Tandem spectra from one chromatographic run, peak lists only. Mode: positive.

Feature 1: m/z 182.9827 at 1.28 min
|Product m/z|I(rel) [%]|
|:---|:---|
|95.975|11.8|
|97.970|18.1|
|101.950|100.0|
|113.965|9.3|
|116.930|15.9|
|121.994|8.8|
|123.978|7.4|
|125.904|22.5|
|126.967|13.2|
|134.940|9.6|
|135.940|15.4|
|138.915|9.6|
|140.958|11.3|
|144.968|13.2|
|152.005|15.4|
|153.025|8.0|
|158.973|11.3|
|171.902|15.7|

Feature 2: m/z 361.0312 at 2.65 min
|Product m/z|I(rel) [%]|
|:---|:---|
|116.909|6.4|
|148.071|11.4|
|161.093|5.9|
|226.992|76.4|
|227.896|4.9|
|227.996|26.9|
|228.990|100.0|
|229.078|6.5|
|229.994|16.3|
|232.067|4.8|
|234.124|5.7|
|236.943|4.8|
|252.891|5.5|
|271.000|4.9|
|272.020|5.0|
|282.110|5.1|
|290.848|5.1|
|352.899|7.6|

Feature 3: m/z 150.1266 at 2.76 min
|Product m/z|I(rel) [%]|
|:---|:---|
|94.066|8.9|
|106.063|8.8|
|107.072|6.0|
|115.958|6.0|
|118.067|8.0|
|120.083|38.9|
|122.084|9.9|
|133.092|6.0|
|134.096|47.8|
|135.104|100.0|
|136.112|9.9|
|137.107|7.7|
|150.124|19.4|

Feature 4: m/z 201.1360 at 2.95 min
|Product m/z|I(rel) [%]|
|:---|:---|
|101.950|44.6|
|119.964|24.4|
|122.949|27.5|
|130.065|100.0|
|131.067|18.0|
|138.949|19.4|
|140.960|28.7|
|143.073|27.2|
|144.083|36.8|
|145.080|17.4|
|154.062|17.7|
|156.077|17.1|
|171.090|55.1|
|172.094|19.7|
|176.976|39.7|
|185.104|28.1|
|186.114|46.9|
|187.119|26.1|

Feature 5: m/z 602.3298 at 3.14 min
|Product m/z|I(rel) [%]|
|:---|:---|
|156.078|24.3|
|187.067|21.9|
|249.111|25.1|
|318.990|23.5|
|337.073|21.1|
|337.146|24.7|
|343.866|23.1|
|403.188|19.4|
|433.895|24.3|
|439.159|22.3|
|485.383|20.2|
|488.396|24.3|
|525.989|29.6|
|537.536|26.3|
|538.972|21.5|
|549.367|19.8|
|600.278|25.5|
|602.336|100.0|

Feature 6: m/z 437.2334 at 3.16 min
|Product m/z|I(rel) [%]|
|:---|:---|
|142.019|11.0|
|149.011|9.6|
|152.066|9.7|
|184.036|9.7|
|202.117|8.0|
|203.154|8.9|
|223.115|8.1|
|233.075|10.4|
|258.915|8.5|
|291.171|10.0|
|323.402|9.1|
|343.862|8.6|
|354.832|8.9|
|362.888|10.7|
|379.094|8.6|
|389.181|10.5|
|411.212|8.6|
|437.237|100.0|

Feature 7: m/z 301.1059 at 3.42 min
|Product m/z|I(rel) [%]|
|:---|:---|
|134.949|7.2|
|162.087|7.3|
|178.097|7.5|
|198.910|8.0|
|199.913|8.0|
|229.037|8.3|
|232.090|22.0|
|246.097|16.7|
|256.083|12.0|
|257.092|16.3|
|273.115|7.5|
|283.109|8.9|
|284.071|14.3|
|285.085|12.5|
|299.127|7.0|
|299.165|7.2|
|299.245|7.0|
|301.108|100.0|

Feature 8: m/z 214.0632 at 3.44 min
|Product m/z|I(rel) [%]|
|:---|:---|
|119.057|37.6|
|143.989|19.7|
|146.995|21.5|
|159.077|33.6|
|166.092|22.7|
|167.094|39.7|
|174.101|28.8|
|175.109|29.1|
|186.034|18.8|
|192.037|20.6|
|193.040|20.9|
|194.046|20.0|
|199.043|100.0|
|200.040|40.6|
|203.123|19.7|
|206.046|20.3|
|211.953|21.2|
|214.067|37.0|

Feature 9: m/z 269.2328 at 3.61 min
|Product m/z|I(rel) [%]|
|:---|:---|
|102.050|8.4|
|105.035|5.9|
|116.003|7.3|
|126.103|100.0|
|127.107|13.3|
|130.933|7.0|
|136.972|6.5|
|143.129|23.7|
|144.133|7.6|
|145.013|8.4|
|148.058|6.7|
|165.093|5.6|
|179.062|6.6|
|206.930|8.3|
|210.185|8.2|
|223.058|6.0|
|246.014|5.5|
|269.234|20.4|

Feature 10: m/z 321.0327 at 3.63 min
|Product m/z|I(rel) [%]|
|:---|:---|
|99.045|18.2|
|114.066|100.0|
|115.068|19.2|
|127.070|16.4|
|131.004|18.9|
|144.080|16.4|
|148.897|14.1|
|152.154|15.7|
|156.977|14.6|
|158.081|15.7|
|175.116|14.1|
|187.073|15.4|
|207.979|14.1|
|208.016|15.7|
|208.979|16.4|
|209.973|40.2|
|211.990|13.9|
|304.903|17.2|

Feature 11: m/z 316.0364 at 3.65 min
|Product m/z|I(rel) [%]|
|:---|:---|
|111.934|11.8|
|137.045|100.0|
|163.008|11.6|
|163.065|12.5|
|164.067|22.5|
|165.065|11.8|
|195.032|34.1|
|196.037|12.7|
|197.024|12.9|
|197.044|22.2|
|213.130|11.9|
|215.061|11.6|
|227.002|15.6|
|228.014|53.8|
|229.020|34.9|
|231.015|19.1|
|239.170|11.8|
|250.003|13.3|

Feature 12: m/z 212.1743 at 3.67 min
|Product m/z|I(rel) [%]|
|:---|:---|
|93.068|8.1|
|96.082|8.3|
|107.085|16.3|
|109.101|22.4|
|110.096|12.1|
|114.128|7.6|
|121.072|10.4|
|124.111|13.4|
|126.127|29.1|
|128.003|6.7|
|135.116|5.5|
|151.122|8.3|
|152.142|100.0|
|153.146|19.4|
|168.148|5.3|
|170.152|27.1|
|194.167|7.0|
|212.174|14.9|

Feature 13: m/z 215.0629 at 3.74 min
|Product m/z|I(rel) [%]|
|:---|:---|
|132.067|20.8|
|133.075|23.9|
|145.073|20.2|
|146.082|66.2|
|160.087|54.5|
|161.093|28.2|
|167.096|45.5|
|174.102|44.7|
|175.107|34.9|
|188.116|100.0|
|189.123|36.0|
|193.038|25.4|
|199.040|40.8|
|200.040|37.7|
|201.125|15.0|
|203.124|18.6|
|207.048|25.6|
|215.065|22.6|

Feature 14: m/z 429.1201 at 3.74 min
|Product m/z|I(rel) [%]|
|:---|:---|
|107.084|5.6|
|160.083|6.4|
|167.109|6.6|
|174.106|5.7|
|188.118|100.0|
|189.122|29.8|
|293.907|7.3|
|306.167|9.1|
|319.168|6.7|
|333.184|14.7|
|334.174|6.1|
|347.194|11.6|
|348.206|16.8|
|349.212|9.2|
|412.104|7.4|
|413.099|7.7|
|427.122|58.7|
|429.122|81.9|

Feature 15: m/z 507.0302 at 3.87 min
|Product m/z|I(rel) [%]|
|:---|:---|
|120.080|18.8|
|134.951|17.6|
|152.130|17.9|
|188.118|43.9|
|239.010|13.4|
|261.091|17.6|
|283.088|13.4|
|288.931|18.5|
|321.130|13.7|
|323.191|14.0|
|341.965|16.7|
|357.089|16.7|
|360.924|17.6|
|432.338|17.9|
|453.950|14.6|
|505.027|99.4|
|505.100|16.4|
|507.033|100.0|

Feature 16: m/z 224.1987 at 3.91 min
|Product m/z|I(rel) [%]|
|:---|:---|
|97.990|4.5|
|98.096|4.3|
|101.949|8.1|
|110.105|4.7|
|116.972|5.4|
|135.046|4.9|
|155.015|4.2|
|160.091|4.6|
|162.112|5.3|
|167.145|4.3|
|196.174|4.8|
|202.134|4.4|
|208.208|7.2|
|210.184|12.8|
|215.189|4.4|
|221.207|6.2|
|222.181|10.2|
|224.199|100.0|

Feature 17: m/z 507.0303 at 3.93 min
|Product m/z|I(rel) [%]|
|:---|:---|
|136.010|9.0|
|173.062|7.7|
|173.094|7.8|
|246.142|8.3|
|254.014|9.6|
|265.022|7.2|
|266.030|7.8|
|268.017|8.2|
|334.869|8.9|
|352.653|8.1|
|423.306|9.9|
|423.920|6.8|
|428.114|8.1|
|429.152|8.1|
|432.283|9.0|
|505.036|64.5|
|505.250|7.5|
|507.032|100.0|

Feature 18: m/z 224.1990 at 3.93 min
|Product m/z|I(rel) [%]|
|:---|:---|
|101.948|30.9|
|109.091|23.6|
|117.978|17.3|
|134.939|21.8|
|146.088|17.9|
|149.087|18.5|
|155.057|18.8|
|160.099|20.6|
|161.983|16.7|
|174.104|18.2|
|182.154|20.3|
|187.113|17.0|
|202.129|17.6|
|207.053|20.3|
|208.204|18.5|
|210.184|17.0|
|215.192|19.7|
|224.199|100.0|

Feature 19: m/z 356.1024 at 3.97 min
|Product m/z|I(rel) [%]|
|:---|:---|
|109.026|16.0|
|128.007|12.8|
|136.114|17.0|
|159.890|13.6|
|174.046|12.5|
|179.942|12.8|
|180.105|14.1|
|224.031|13.0|
|238.994|13.6|
|243.138|13.8|
|247.042|14.9|
|251.955|15.7|
|259.052|17.8|
|268.037|14.4|
|285.066|100.0|
|286.070|40.2|
|287.082|13.6|
|297.063|13.6|

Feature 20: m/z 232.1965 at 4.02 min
|Product m/z|I(rel) [%]|
|:---|:---|
|108.087|7.3|
|119.119|7.9|
|138.126|8.0|
|142.066|7.2|
|143.091|7.9|
|169.137|7.1|
|180.169|7.2|
|189.049|7.4|
|195.176|9.4|
|197.048|7.2|
|208.202|8.1|
|209.132|7.2|
|209.194|100.0|
|210.191|15.3|
|223.194|20.0|
|224.198|12.1|
|230.240|7.4|
|232.195|7.9|

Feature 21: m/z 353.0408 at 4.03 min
|Product m/z|I(rel) [%]|
|:---|:---|
|107.974|9.7|
|136.921|11.0|
|142.060|11.2|
|169.073|9.5|
|185.061|10.8|
|202.066|11.9|
|207.105|10.1|
|223.080|10.1|
|234.964|9.3|
|240.099|100.0|
|241.105|15.3|
|263.095|11.4|
|267.159|10.4|
|311.953|9.3|
|319.016|11.4|
|321.016|10.1|
|322.005|9.3|
|351.176|11.7|

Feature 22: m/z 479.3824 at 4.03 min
|Product m/z|I(rel) [%]|
|:---|:---|
|97.070|10.2|
|136.921|12.4|
|165.063|7.6|
|175.963|8.4|
|256.086|10.8|
|277.179|10.6|
|353.896|9.2|
|373.005|9.7|
|391.995|8.6|
|420.841|9.5|
|423.229|7.9|
|443.360|13.4|
|444.358|14.0|
|459.356|8.9|
|461.379|26.4|
|462.381|13.5|
|463.400|8.4|
|479.387|100.0|

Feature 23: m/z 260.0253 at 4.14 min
|Product m/z|I(rel) [%]|
|:---|:---|
|159.080|20.0|
|166.081|15.6|
|178.028|15.1|
|199.045|15.4|
|213.055|53.9|
|214.058|25.9|
|221.104|17.8|
|223.989|21.5|
|225.005|19.3|
|229.121|16.6|
|237.998|25.9|
|239.994|44.1|
|241.005|17.3|
|246.002|100.0|
|247.003|15.4|
|252.013|50.0|
|253.011|50.0|
|260.026|62.0|

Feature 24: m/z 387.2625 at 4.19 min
|Product m/z|I(rel) [%]|
|:---|:---|
|113.066|11.9|
|147.115|7.4|
|161.090|7.3|
|163.149|15.3|
|175.148|7.6|
|201.125|7.3|
|205.093|15.1|
|215.117|7.7|
|223.109|8.3|
|287.177|7.8|
|342.244|8.5|
|351.239|15.3|
|352.248|12.4|
|369.253|100.0|
|370.255|36.5|
|372.224|7.6|
|372.270|7.8|
|387.264|98.6|

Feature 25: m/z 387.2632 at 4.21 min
|Product m/z|I(rel) [%]|
|:---|:---|
|97.078|12.5|
|123.084|12.7|
|157.098|11.2|
|187.119|11.4|
|188.917|11.0|
|203.111|12.0|
|205.038|11.4|
|221.121|13.9|
|227.143|14.7|
|246.154|10.8|
|262.127|12.2|
|279.036|13.7|
|324.089|11.6|
|351.242|26.0|
|369.255|76.9|
|370.146|12.0|
|370.258|39.4|
|387.265|100.0|

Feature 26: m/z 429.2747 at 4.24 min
|Product m/z|I(rel) [%]|
|:---|:---|
|106.979|24.5|
|116.071|20.9|
|136.035|20.5|
|181.084|26.6|
|183.063|20.1|
|207.058|20.9|
|231.113|44.2|
|239.179|19.4|
|313.149|19.8|
|313.899|28.8|
|326.203|37.1|
|364.049|21.9|
|369.258|100.0|
|370.269|21.6|
|371.269|25.5|
|387.257|32.0|
|412.280|21.6|
|427.291|29.1|

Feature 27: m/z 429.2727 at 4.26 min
|Product m/z|I(rel) [%]|
|:---|:---|
|156.073|16.9|
|158.021|19.4|
|161.998|20.3|
|176.068|16.1|
|177.983|17.2|
|207.104|18.3|
|215.117|13.8|
|254.965|15.5|
|289.201|16.1|
|311.142|47.6|
|312.139|24.8|
|318.926|17.2|
|334.097|15.2|
|347.837|17.2|
|351.245|22.5|
|369.252|100.0|
|370.256|30.2|
|387.264|25.1|

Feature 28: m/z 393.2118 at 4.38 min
|Product m/z|I(rel) [%]|
|:---|:---|
|116.071|15.3|
|121.066|23.4|
|122.071|13.9|
|142.068|13.6|
|143.072|43.3|
|174.138|14.1|
|189.106|24.9|
|223.989|100.0|
|224.037|13.9|
|224.983|20.8|
|232.125|13.6|
|265.917|17.5|
|324.897|16.0|
|325.266|13.4|
|331.940|14.1|
|351.929|17.7|
|391.210|14.1|
|393.214|22.7|

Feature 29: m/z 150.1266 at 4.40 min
|Product m/z|I(rel) [%]|
|:---|:---|
|47.995|6.5|
|50.931|3.4|
|91.060|16.2|
|94.073|7.0|
|104.068|6.5|
|106.065|5.0|
|107.071|4.8|
|118.067|9.2|
|120.079|18.1|
|121.086|5.1|
|122.097|5.2|
|132.061|4.6|
|134.096|76.6|
|135.103|100.0|
|136.108|10.7|
|150.127|22.6|

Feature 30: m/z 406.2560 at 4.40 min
|Product m/z|I(rel) [%]|
|:---|:---|
|123.118|15.3|
|130.045|13.6|
|176.074|11.0|
|178.131|10.8|
|190.087|12.5|
|190.137|11.0|
|227.062|12.1|
|244.170|12.5|
|250.857|11.4|
|276.884|13.8|
|285.918|12.1|
|292.143|11.4|
|307.079|14.2|
|333.178|11.2|
|360.248|12.3|
|376.229|11.4|
|388.252|16.8|
|406.260|100.0|

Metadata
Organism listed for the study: Scleractinia
MS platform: maXis
Preparation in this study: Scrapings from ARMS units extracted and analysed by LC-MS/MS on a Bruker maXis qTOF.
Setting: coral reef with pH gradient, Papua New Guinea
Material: ARMS unit scrapings
Method: maXis qTOF LC-MS
Title: Papua New Guinea pH gradient ARMS
MassIVE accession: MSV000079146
